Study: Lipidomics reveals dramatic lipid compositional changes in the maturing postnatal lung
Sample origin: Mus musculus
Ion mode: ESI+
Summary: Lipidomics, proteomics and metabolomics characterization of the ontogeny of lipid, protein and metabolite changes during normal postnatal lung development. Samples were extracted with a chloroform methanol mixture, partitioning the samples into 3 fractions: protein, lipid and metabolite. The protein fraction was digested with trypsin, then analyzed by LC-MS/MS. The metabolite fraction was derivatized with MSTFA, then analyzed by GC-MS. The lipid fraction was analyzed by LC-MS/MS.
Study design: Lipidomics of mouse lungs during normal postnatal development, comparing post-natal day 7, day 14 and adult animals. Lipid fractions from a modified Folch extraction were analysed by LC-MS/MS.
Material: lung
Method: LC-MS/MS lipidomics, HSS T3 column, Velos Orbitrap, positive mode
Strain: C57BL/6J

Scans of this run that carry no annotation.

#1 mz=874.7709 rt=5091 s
(183.9525,166) / (551.5070,85) / (575.5015,921) / (576.6126,55) / (577.4988,876) / (600.5920,45) / (601.5658,999) / (602.4736,71) / (603.6223,56) / (689.7205,47) / (728.6010,46) / (733.6085,51) / (815.6754,51) / (816.5415,42) / (839.7928,139) / (856.7146,116) / (857.7679,824)

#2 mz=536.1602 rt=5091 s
(149.0436,382) / (167.0541,126) / (221.0825,95) / (223.0616,77) / (239.0929,58) / (281.0489,551) / (299.0594,999) / (341.0155,69) / (344.9739,132) / (359.0254,169) / (415.0335,548) / (417.8524,71) / (476.8654,139) / (503.1039,89)

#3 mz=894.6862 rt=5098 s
(183.9761,116) / (549.6403,96) / (575.5094,63) / (597.6268,40) / (711.6650,189) / (809.7081,57) / (834.6062,48) / (835.6327,999) / (836.6187,101) / (876.6995,42) / (877.7357,213)

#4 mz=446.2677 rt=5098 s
(100.1113,999) / (150.0482,96) / (186.8604,102) / (273.1835,106) / (285.0994,96) / (359.0214,164) / (360.0251,357) / (424.4075,111)

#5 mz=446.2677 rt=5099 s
(252.1675,58) / (308.2458,44) / (329.2035,43) / (342.0507,56) / (385.2646,42) / (386.2988,107) / (388.1373,74) / (410.3985,83) / (428.2893,308) / (429.2215,316) / (430.0449,999) / (430.9994,71)

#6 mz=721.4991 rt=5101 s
(183.9692,999) / (184.9807,220) / (336.3345,85) / (448.4351,82) / (455.3938,98) / (479.3741,101) / (483.3198,84) / (493.4035,115) / (527.2560,115) / (537.5022,115) / (580.5865,175) / (587.4348,94) / (597.6022,226) / (603.6041,89) / (623.4835,101) / (645.5669,142) / (647.4816,165) / (661.4297,335) / (663.5730,193) / (685.3618,84) / (703.5092,679) / (704.4303,97)

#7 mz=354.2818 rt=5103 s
(103.0596,999) / (175.0643,666) / (337.2148,287)

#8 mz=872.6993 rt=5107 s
(184.0106,999) / (184.9605,62) / (551.4758,220) / (573.4977,116) / (575.5063,341) / (577.5572,83) / (599.5050,320) / (601.3744,81) / (687.7822,41) / (837.8569,81) / (854.8679,55) / (855.7526,665)

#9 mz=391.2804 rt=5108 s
(113.0754,299) / (148.9648,885) / (166.9388,186) / (260.9960,155) / (279.0883,999) / (373.3073,121)

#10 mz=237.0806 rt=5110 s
(116.9672,595) / (117.9705,272) / (134.9773,41) / (195.0346,471) / (196.0378,999)

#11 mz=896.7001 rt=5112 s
(183.9597,406) / (293.1922,58) / (311.2078,97) / (313.3157,68) / (549.5951,59) / (551.5071,863) / (552.2821,44) / (575.5560,339) / (577.6202,154) / (597.4681,105) / (599.5823,233) / (601.5908,76) / (623.4507,374) / (625.5573,71) / (713.6691,54) / (811.6627,132) / (836.6333,65) / (837.6071,349) / (838.6772,118) / (861.8394,90) / (878.5518,109) / (879.7235,999)

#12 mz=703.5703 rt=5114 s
(183.9489,999) / (340.2666,45) / (364.1921,134) / (365.2133,109) / (685.5657,230) / (686.5406,92)

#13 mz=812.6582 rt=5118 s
(184.0232,999) / (185.0639,82) / (528.1586,44) / (627.6313,108) / (629.7432,49) / (671.6084,90) / (728.5769,137) / (752.7018,78) / (753.5997,350) / (754.7067,176) / (769.5524,87) / (794.6630,253) / (795.6000,53)

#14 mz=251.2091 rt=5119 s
(113.1338,47) / (123.0360,86) / (138.0635,126) / (139.0975,227) / (141.1368,47) / (152.0971,50) / (153.1381,137) / (154.0441,999) / (174.9630,64) / (179.1124,160) / (180.1008,115) / (191.0644,421) / (192.1241,69) / (193.0570,222) / (194.0826,405) / (195.1101,73) / (208.0413,96) / (209.1436,101) / (215.1144,53) / (223.0821,53) / (233.1196,446) / (234.1212,235)

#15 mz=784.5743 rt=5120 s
(183.9984,923) / (601.5304,140) / (643.6212,121) / (724.5048,143) / (725.5133,999) / (726.6239,182) / (749.7042,48) / (766.0953,73) / (766.7925,219) / (767.5541,65)

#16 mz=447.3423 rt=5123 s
(86.1197,71) / (99.0980,212) / (100.1266,64) / (141.0620,757) / (142.0968,326) / (149.0564,67) / (289.1014,609) / (290.1256,999) / (307.2108,172) / (308.1667,285) / (430.3701,83) / (431.3456,49) / (432.2399,70)

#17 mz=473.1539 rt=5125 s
(103.0745,58) / (116.9671,392) / (195.0343,999) / (237.0807,128) / (305.0913,68) / (361.1534,136) / (417.2149,95)

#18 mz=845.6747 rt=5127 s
(184.0263,999) / (184.9888,166) / (660.6300,77) / (785.5906,48) / (786.6970,48) / (827.7100,200) / (828.6432,99)

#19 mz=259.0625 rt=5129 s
(123.9837,154) / (125.1356,222) / (127.0650,146) / (128.0605,130) / (156.8609,180) / (161.0587,287) / (162.1863,129) / (163.1088,134) / (185.1214,186) / (187.1084,274) / (199.0956,782) / (200.1448,583) / (202.0773,225) / (202.8966,149) / (215.1431,301) / (216.1113,597) / (217.1184,399) / (224.0303,154) / (227.1056,134) / (231.1917,151) / (241.0511,999) / (242.1350,678)

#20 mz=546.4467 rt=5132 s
(259.1375,70) / (267.2054,75) / (283.1968,79) / (349.1049,61) / (353.0145,79) / (415.3685,77) / (434.4041,87) / (447.2696,996) / (447.9688,66) / (455.1321,67) / (458.2702,68) / (470.2768,93) / (473.2349,57) / (486.3701,88) / (488.2600,289) / (489.2125,64) / (491.4615,68) / (510.3626,65) / (512.5513,52) / (528.3170,708) / (529.2791,999) / (529.9820,76)

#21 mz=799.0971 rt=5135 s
(183.9699,641) / (487.5115,158) / (552.5153,149) / (615.6840,195) / (617.4247,119) / (656.5315,191) / (657.6124,587) / (658.6842,352) / (675.6484,202) / (676.6113,145) / (683.1649,216) / (710.7015,124) / (737.6757,133) / (739.5370,999) / (740.4854,428) / (741.5542,252) / (755.5177,757) / (756.5933,169) / (769.6406,132) / (780.6962,812) / (781.7616,991) / (782.7742,224)

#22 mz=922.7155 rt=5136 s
(293.2053,65) / (311.2156,54) / (575.5306,188) / (576.4760,58) / (577.5333,999) / (601.6350,186) / (603.6954,78) / (623.5978,187) / (625.6611,145) / (649.6494,283) / (686.5243,55) / (837.6802,606) / (838.5553,47) / (863.7362,131) / (887.8308,57) / (904.8210,62) / (905.7777,813)

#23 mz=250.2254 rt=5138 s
(138.1015,999) / (140.1482,224) / (153.0895,303) / (178.1516,676) / (179.2168,416) / (190.1894,492) / (192.1159,57) / (193.2428,646) / (207.1241,59) / (208.1127,96) / (232.1901,157) / (233.1548,180)

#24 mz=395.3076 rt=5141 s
(95.0851,849) / (97.1008,757) / (98.0952,449) / (109.1004,927) / (111.1170,337) / (117.0827,298) / (121.1000,475) / (123.0800,666) / (123.1159,837) / (137.1322,551) / (151.1216,999) / (151.1476,410) / (167.1175,305) / (209.0766,349) / (233.1117,338) / (307.1493,658) / (307.1861,651) / (335.1511,339) / (377.2465,914) / (377.3148,692) / (377.3471,850) / (387.8167,318)

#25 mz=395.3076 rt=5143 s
(123.1489,89) / (193.1008,80) / (223.2292,51) / (237.1505,48) / (251.1974,55) / (281.1776,59) / (283.2154,71) / (293.1401,78) / (295.2421,52) / (299.1613,64) / (307.2505,171) / (309.6855,53) / (317.2650,93) / (335.2310,471) / (336.1654,143) / (337.1505,128) / (349.2288,62) / (351.2763,48) / (353.2846,83) / (359.3116,120) / (377.2674,999) / (378.2659,277)

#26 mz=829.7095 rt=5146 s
(183.9697,999) / (573.5513,64) / (688.7181,145) / (770.3622,338) / (771.6040,167) / (811.7520,451) / (812.8621,60)

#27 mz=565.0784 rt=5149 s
(267.2689,52) / (371.0353,999) / (453.3561,53) / (489.3745,47) / (505.3921,98) / (506.5406,86) / (507.3967,72) / (546.5089,200) / (547.4748,464) / (548.5507,47)

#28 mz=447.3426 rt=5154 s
(85.0661,201) / (99.0796,156) / (141.0690,697) / (289.0554,999) / (307.1853,294)

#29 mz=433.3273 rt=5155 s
(98.9836,999) / (149.0222,284) / (208.9513,147) / (210.9483,184)

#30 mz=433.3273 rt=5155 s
(99.0873,185) / (127.0419,529) / (141.0704,648) / (148.9460,191) / (208.9281,68) / (210.9212,71) / (239.1534,78) / (275.1299,920) / (288.0220,51) / (289.0778,999) / (293.0704,246) / (305.1898,53) / (307.1718,281) / (318.9727,114) / (320.9501,890) / (322.0276,46) / (322.8652,657) / (323.8197,91) / (345.2409,70) / (373.2291,72) / (415.3209,317) / (416.3346,122)
